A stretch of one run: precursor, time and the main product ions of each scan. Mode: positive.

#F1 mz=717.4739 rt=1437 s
Mass Abund
717.4752 100.0

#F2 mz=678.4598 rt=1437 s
Mass Abund
307.2624 0.6
309.2787 1.2
310.2831 0.5
676.4484 1.1
676.4703 1.2
676.9478 0.9
678.4595 100.0

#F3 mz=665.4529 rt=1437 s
Mass Abund
663.4643 8.6
665.4519 100.0

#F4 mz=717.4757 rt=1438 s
Mass Abund
309.2784 2.8
717.4759 100.0

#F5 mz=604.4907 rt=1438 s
Mass Abund
265.9642 5.2
602.4064 5.2
604.4897 100.0

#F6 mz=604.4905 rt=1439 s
Mass Abund
226.9519 3.9
265.9630 3.4
602.4073 3.4
604.4902 100.0

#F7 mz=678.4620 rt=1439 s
Mass Abund
309.2792 0.9
676.4441 1.0
676.4751 1.5
676.9504 0.9
678.4601 100.0

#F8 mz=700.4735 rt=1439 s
Mass Abund
90.9766 1.8
226.9518 1.7
309.2785 1.3
668.4463 3.8
698.4501 2.0
698.4834 4.8
700.4719 100.0

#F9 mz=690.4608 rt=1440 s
Mass Abund
656.4441 2.6
687.9676 23.5
688.4688 20.5
690.4590 100.0

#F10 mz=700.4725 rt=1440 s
Mass Abund
90.9766 1.1
226.9532 0.9
309.2791 1.2
668.4463 0.9
698.4576 1.6
698.4861 2.3
700.4722 100.0

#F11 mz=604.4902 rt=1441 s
Mass Abund
603.4193 4.2
603.9253 4.0
604.4160 3.9
604.4908 100.0

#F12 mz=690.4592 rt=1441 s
Mass Abund
309.2783 2.2
626.4747 2.4
687.4651 2.2
687.9664 39.1
688.4692 25.4
690.4595 100.0

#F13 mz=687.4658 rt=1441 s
Mass Abund
644.3912 12.6
645.3959 9.1
646.3915 2.7
685.4352 6.4
685.5214 3.4
685.5569 7.3
687.4647 100.0

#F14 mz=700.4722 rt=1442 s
Mass Abund
226.9515 0.8
309.2803 1.4
698.4523 0.9
698.4872 1.4
698.9644 1.2
700.4725 100.0

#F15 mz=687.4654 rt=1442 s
Mass Abund
644.3918 14.8
645.3952 9.1
646.3937 3.3
685.4359 5.7
685.5220 4.4
685.5571 7.2
687.4646 100.0

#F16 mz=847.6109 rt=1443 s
Mass Abund
148.9260 3.2
644.3918 8.6
645.3972 2.3
648.3642 24.3
649.3664 9.1
666.3733 5.1
716.3504 4.3
717.3498 2.2
847.6105 100.0

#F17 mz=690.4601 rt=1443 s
Mass Abund
687.9658 54.5
688.4694 38.3
690.4592 100.0

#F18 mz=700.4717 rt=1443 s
Mass Abund
90.9768 0.6
226.9506 0.8
307.2626 0.7
309.2786 2.1
362.9256 0.6
698.4586 1.1
698.4866 1.0
698.9637 0.9
700.4716 100.0

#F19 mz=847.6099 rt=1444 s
Mass Abund
148.9252 1.9
507.2772 1.9
644.3942 4.8
645.3947 1.7
648.3640 14.7
649.3657 5.3
650.3672 1.5
666.3740 3.8
712.3804 2.0
716.3499 4.6
847.6099 100.0

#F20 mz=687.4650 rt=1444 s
Mass Abund
644.3906 22.2
645.3943 12.0
646.3964 4.7
685.4346 8.4
685.5207 7.4
685.5567 12.0
687.4638 100.0

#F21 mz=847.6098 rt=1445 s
Mass Abund
90.9752 1.2
148.9249 3.0
226.9512 1.6
644.3900 4.2
645.3959 1.6
648.3624 12.0
649.3657 5.5
666.3765 2.7
712.3784 2.1
716.3512 3.1
784.3387 1.5
847.6094 100.0

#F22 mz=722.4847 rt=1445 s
Mass Abund
690.4560 7.2
690.9615 4.8
720.4641 6.8
720.4989 5.8
722.4855 100.0

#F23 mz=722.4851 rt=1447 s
Mass Abund
690.4600 2.5
720.4653 2.3
720.4952 2.5
720.9725 2.9
722.4855 100.0

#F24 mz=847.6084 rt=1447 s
Mass Abund
148.9253 2.3
644.3912 3.9
648.3622 13.7
649.3665 2.8
666.3734 2.7
712.3831 1.7
716.3527 2.8
847.6093 100.0

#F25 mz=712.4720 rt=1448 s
Mass Abund
148.9259 7.8
309.2792 3.0
546.4220 7.0
644.3909 56.5
645.3936 21.3
646.3942 6.6
648.3622 43.2
649.3661 16.6
650.3665 8.5
666.3741 25.2
667.3763 11.5
668.3723 4.3
709.9777 35.4
710.4811 24.9
712.4704 100.0

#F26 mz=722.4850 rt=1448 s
Mass Abund
309.2792 1.5
325.2724 0.8
720.4676 1.5
720.4974 1.6
720.9736 1.2
722.4853 100.0

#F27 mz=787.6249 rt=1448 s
Mass Abund
722.9905 3.2
787.6260 100.0

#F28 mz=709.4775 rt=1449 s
Mass Abund
148.9254 5.6
546.4244 3.6
644.3926 44.4
645.3970 8.2
648.3634 42.0
649.3666 6.4
666.3737 20.5
667.3752 4.1
707.4924 7.4
709.4770 100.0

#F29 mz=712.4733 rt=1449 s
Mass Abund
148.9256 8.0
546.4246 7.1
644.3928 84.2
645.3952 30.6
646.3930 10.4
648.3629 69.8
649.3663 26.6
650.3659 10.4
666.3732 42.5
667.3763 12.7
668.3759 4.8
709.4753 4.4
709.9786 52.6
710.4823 46.4
712.4720 100.0

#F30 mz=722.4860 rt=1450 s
Mass Abund
309.2789 2.3
720.4677 0.9
720.4963 1.2
720.9752 1.3
722.4854 100.0

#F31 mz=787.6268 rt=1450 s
Mass Abund
722.4865 3.6
722.9882 1.9
787.6262 100.0

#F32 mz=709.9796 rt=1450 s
Mass Abund
125.9348 4.6
148.9254 9.4
546.4249 7.8
644.3928 59.3
645.3930 12.7
648.3632 52.4
649.3670 14.8
666.3723 27.2
667.3760 8.6
707.4890 11.2
708.4691 6.8
709.9796 100.0

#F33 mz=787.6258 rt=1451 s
Mass Abund
722.4853 2.9
787.6254 100.0

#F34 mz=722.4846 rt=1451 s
Mass Abund
309.2788 1.2
658.4075 0.9
662.3810 1.2
720.4721 1.1
720.5006 1.6
720.9639 0.8
722.4855 100.0

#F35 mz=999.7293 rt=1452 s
Mass Abund
999.7302 100.0

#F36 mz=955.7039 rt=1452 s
Mass Abund
955.7040 100.0

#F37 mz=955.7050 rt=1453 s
Mass Abund
955.7051 100.0

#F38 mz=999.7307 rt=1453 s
Mass Abund
226.9519 3.6
662.3798 2.6
999.7310 100.0

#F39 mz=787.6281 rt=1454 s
Mass Abund
787.5176 2.9
787.5521 5.1
787.6264 100.0
788.0533 4.5

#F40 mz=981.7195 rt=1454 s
Mass Abund
648.3657 5.4
784.3419 1.9
981.7191 100.0

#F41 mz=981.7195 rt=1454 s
Mass Abund
648.3618 4.0
981.7184 100.0

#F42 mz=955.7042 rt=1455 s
Mass Abund
226.9505 2.0
955.7044 100.0

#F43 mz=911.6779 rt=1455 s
Mass Abund
911.6775 100.0

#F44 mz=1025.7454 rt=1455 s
Mass Abund
1025.7457 100.0

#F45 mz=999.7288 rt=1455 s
Mass Abund
226.9508 3.8
662.3789 2.6
997.6998 2.9
999.7289 100.0

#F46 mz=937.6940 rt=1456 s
Mass Abund
937.6937 100.0

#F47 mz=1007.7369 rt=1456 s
Mass Abund
1005.7190 3.1
1007.7339 100.0

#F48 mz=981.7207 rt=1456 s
Mass Abund
648.3665 2.4
852.3265 1.8
981.7200 100.0

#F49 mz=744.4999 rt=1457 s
Mass Abund
309.2779 1.7
742.4850 1.6
742.5096 2.1
744.4980 100.0

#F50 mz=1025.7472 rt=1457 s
Mass Abund
1023.7069 4.7
1025.7462 100.0

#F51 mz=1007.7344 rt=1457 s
Mass Abund
725.4788 0.6
727.4933 0.9
1005.7198 1.0
1007.7341 100.0

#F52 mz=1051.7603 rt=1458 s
Mass Abund
648.3612 1.0
769.5043 1.4
771.5204 1.4
772.5259 1.0
843.5444 0.7
1049.7439 0.7
1051.7607 100.0

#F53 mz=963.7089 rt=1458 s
Mass Abund
961.6937 1.1
963.7094 100.0

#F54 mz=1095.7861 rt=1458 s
Mass Abund
813.5332 3.3
814.5311 1.7
815.5472 2.3
1095.7875 100.0

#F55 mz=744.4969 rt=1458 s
Mass Abund
742.5079 3.1
744.4987 100.0

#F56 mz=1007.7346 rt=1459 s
Mass Abund
725.4812 0.9
727.4945 0.7
799.5162 0.5
1007.7347 100.0

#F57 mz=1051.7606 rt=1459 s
Mass Abund
648.3604 0.6
769.5065 1.9
770.5106 0.7
771.5186 1.9
772.5263 0.8
841.5272 0.7
843.5392 0.6
1051.7606 100.0

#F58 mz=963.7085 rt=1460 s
Mass Abund
961.6932 0.5
963.7086 100.0

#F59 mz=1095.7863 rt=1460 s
Mass Abund
533.2885 0.7
813.5317 3.4
814.5349 1.6
815.5461 3.2
816.5520 1.7
885.5533 0.8
887.5692 0.9
1095.7867 100.0

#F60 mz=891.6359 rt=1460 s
Mass Abund
551.3041 2.5
889.6938 15.1
891.6354 100.0

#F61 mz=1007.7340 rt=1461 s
Mass Abund
727.4954 0.8
1005.7227 0.5
1007.7353 100.0

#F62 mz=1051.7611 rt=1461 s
Mass Abund
648.3597 0.6
769.5048 1.9
770.5084 0.9
771.5238 1.6
772.5207 1.3
1049.7443 0.7
1051.7606 100.0

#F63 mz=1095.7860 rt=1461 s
Mass Abund
813.5309 2.9
814.5347 2.0
815.5454 3.8
816.5512 1.8
885.5516 0.8
887.5637 0.7
1095.7869 100.0

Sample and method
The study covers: Alphaproteobacteria, Gammaproteobacteria, Epsilonproteobacteria, Rubrobacteridae
Acquired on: maXis
Extract: acetone extract of biomass
Method: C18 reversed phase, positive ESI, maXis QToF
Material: bacterial cells
Dataset: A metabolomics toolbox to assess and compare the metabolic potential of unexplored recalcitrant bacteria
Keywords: recalcitrant bacteria, marine bacteria, soil bacteria, novel bacteria species
